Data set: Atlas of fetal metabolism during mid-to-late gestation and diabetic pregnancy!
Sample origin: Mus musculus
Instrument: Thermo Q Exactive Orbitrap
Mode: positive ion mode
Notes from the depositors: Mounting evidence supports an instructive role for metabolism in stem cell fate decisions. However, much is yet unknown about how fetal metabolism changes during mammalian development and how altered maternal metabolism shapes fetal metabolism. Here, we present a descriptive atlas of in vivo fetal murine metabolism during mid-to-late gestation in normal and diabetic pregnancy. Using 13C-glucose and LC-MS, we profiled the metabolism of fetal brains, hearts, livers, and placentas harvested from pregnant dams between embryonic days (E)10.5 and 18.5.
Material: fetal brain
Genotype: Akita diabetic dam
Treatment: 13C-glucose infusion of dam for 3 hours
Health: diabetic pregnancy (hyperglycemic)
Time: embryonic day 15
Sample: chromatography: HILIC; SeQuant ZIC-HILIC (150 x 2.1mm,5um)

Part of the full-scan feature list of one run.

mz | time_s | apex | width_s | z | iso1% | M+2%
349.0530 | 529 | 6.2e4 | 19 | - | - | -
233.1488 | 529 | 4.7e4 | 16 | - | - | -
232.1396 | 529 | 4.5e4 | 16 | - | - | -
327.0071 | 529 | 3.2e4 | 137 | - | - | -
409.1204 | 529 | 3.0e4 | 16 | - | - | -
305.1078 | 529 | 2.7e4 | 19 | - | - | -
219.1331 | 529 | 2.4e4 | 13 | - | - | -
142.0408 | 529 | 2.3e4 | 19 | - | - | -
116.1070 | 529 | 2.3e4 | 37 | - | - | -
282.9908 | 529 | 2.0e4 | 19 | - | - | -
142.0000 | 529 | 2.0e4 | 25 | - | - | -
235.0796 | 529 | 2.0e4 | 62 | - | - | -
247.1392 | 533 | 9.2e4 | 19 | - | - | -
663.0586 | 533 | 8.4e4 | 13 | - | - | -
205.0343 | 533 | 4.7e4 | 31 | - | - | -
545.9847 | 533 | 4.2e4 | 13 | - | - | -
156.1293 | 533 | 3.7e4 | 19 | - | - | -
262.1383 | 533 | 2.4e4 | 25 | - | - | -
209.0586 | 533 | 2.0e4 | 19 | - | - | -
136.0964 | 533 | 1.8e4 | 13 | - | - | -
277.0953 | 533 | 1.7e4 | 19 | - | - | -
156.0500 | 533 | 1.3e4 | 22 | - | - | -
335.0723 | 536 | 1.3e5 | 22 | - | - | -
221.0761 | 536 | 7.8e4 | 28 | - | - | -
422.9770 | 536 | 5.6e4 | 16 | - | - | -
476.0914 | 536 | 2.5e4 | 19 | - | - | -
465.0764 | 536 | 2.2e4 | 13 | - | - | -
212.0635 | 539 | 1.1e5 | 19 | - | - | -
233.1123 | 539 | 8.7e4 | 19 | - | - | -
248.0867 | 539 | 6.4e4 | 25 | - | - | -
543.0732 | 539 | 3.8e4 | 19 | - | - | -
203.0403 | 539 | 3.0e4 | 15 | - | - | -
212.0317 | 539 | 3.0e4 | 19 | - | - | -
186.1595 | 539 | 2.3e4 | 19 | - | - | -
470.1419 | 539 | 1.6e4 | 44 | - | - | -
180.1591 | 539 | 1.3e4 | 19 | - | - | -
150.0667 | 542 | 2.1e5 | 31 | - | - | -
212.1269 | 542 | 2.0e5 | 59 | 1 | 7 | -
389.1302 | 542 | 1.6e5 | 22 | 1 | 15 | -
205.0813 | 542 | 1.6e5 | 15 | - | - | -
212.1049 | 542 | 1.4e5 | 86 | - | - | -
151.0701 | 542 | 8.5e4 | 28 | - | - | -
203.0826 | 542 | 6.0e4 | 15 | - | - | -
299.9687 | 542 | 4.7e4 | 22 | - | - | -
304.0779 | 542 | 4.7e4 | 22 | - | - | -
379.9346 | 542 | 4.0e4 | 19 | - | - | -
308.1470 | 542 | 3.5e4 | 25 | - | - | -
308.0715 | 542 | 3.4e4 | 16 | - | - | -
261.9842 | 542 | 2.9e4 | 19 | - | - | -
122.0811 | 542 | 2.7e4 | 251 | - | - | -
152.0734 | 542 | 2.6e4 | 28 | - | - | -
522.2008 | 542 | 2.5e4 | 25 | - | - | -
198.1263 | 542 | 2.4e4 | 12 | - | - | -
329.1553 | 542 | 2.4e4 | 15 | - | - | -
116.0107 | 542 | 2.4e4 | 15 | - | - | -
308.1049 | 542 | 2.4e4 | 34 | - | - | -
457.9242 | 542 | 2.2e4 | 15 | - | - | -
171.1373 | 542 | 2.2e4 | 59 | - | - | -
308.0262 | 542 | 2.0e4 | 28 | - | - | -
136.0511 | 542 | 1.9e4 | 18 | - | - | -
104.0821 | 542 | 1.9e4 | 47 | - | - | -
247.0470 | 542 | 1.7e4 | 19 | - | - | -
284.1329 | 542 | 1.6e4 | 28 | - | - | -
173.0916 | 542 | 1.6e4 | 128 | - | - | -
190.0705 | 542 | 1.3e4 | 15 | - | - | -
324.0577 | 545 | 2.2e5 | 25 | 1 | 10 | -
402.0545 | 545 | 1.8e5 | 22 | 1 | 24 | 24
588.0847 | 545 | 1.1e5 | 15 | - | - | -
213.0937 | 545 | 1.0e5 | 133 | - | - | -
617.9468 | 545 | 9.3e4 | 41 | - | - | -
188.1752 | 545 | 8.9e4 | 139 | - | - | -
98.9844 | 545 | 6.8e4 | 15 | - | - | -
88.1124 | 545 | 6.6e4 | 25 | - | - | -
184.1367 | 545 | 5.8e4 | 31 | - | - | -
617.8210 | 545 | 4.9e4 | 41 | 2 | 102 | -
285.1199 | 545 | 4.8e4 | 22 | - | - | -
106.0500 | 545 | 4.0e4 | 31 | - | - | -
562.1528 | 545 | 3.9e4 | 22 | - | - | -
109.0285 | 545 | 3.7e4 | 19 | - | - | -
207.0048 | 545 | 3.7e4 | 15 | - | - | -
405.0644 | 545 | 3.6e4 | 25 | - | - | -
256.9268 | 545 | 3.6e4 | 22 | - | - | -
408.0745 | 545 | 3.6e4 | 22 | - | - | -
160.0964 | 545 | 3.5e4 | 522 | - | - | -
330.0732 | 545 | 3.3e4 | 31 | - | - | -
112.0506 | 545 | 3.3e4 | 22 | - | - | -
706.3667 | 545 | 3.2e4 | 34 | - | - | -
171.0872 | 545 | 2.8e4 | 62 | - | - | -
276.0734 | 545 | 2.8e4 | 25 | - | - | -
285.0921 | 545 | 2.7e4 | 18 | - | - | -
179.0480 | 545 | 2.4e4 | 54 | - | - | -
301.0691 | 545 | 2.3e4 | 22 | - | - | -
414.8826 | 545 | 2.2e4 | 15 | - | - | -
104.0590 | 545 | 1.9e4 | 66 | - | - | -
166.0859 | 545 | 1.7e4 | 84 | - | - | -
84.0439 | 545 | 1.7e4 | 12 | - | - | -
76.0213 | 545 | 1.6e4 | 15 | - | - | -
212.0134 | 548 | 1.8e5 | 53 | 1 | 8 | -
212.0860 | 548 | 1.7e5 | 128 | - | - | -
198.0757 | 548 | 9.5e4 | 18 | - | - | -
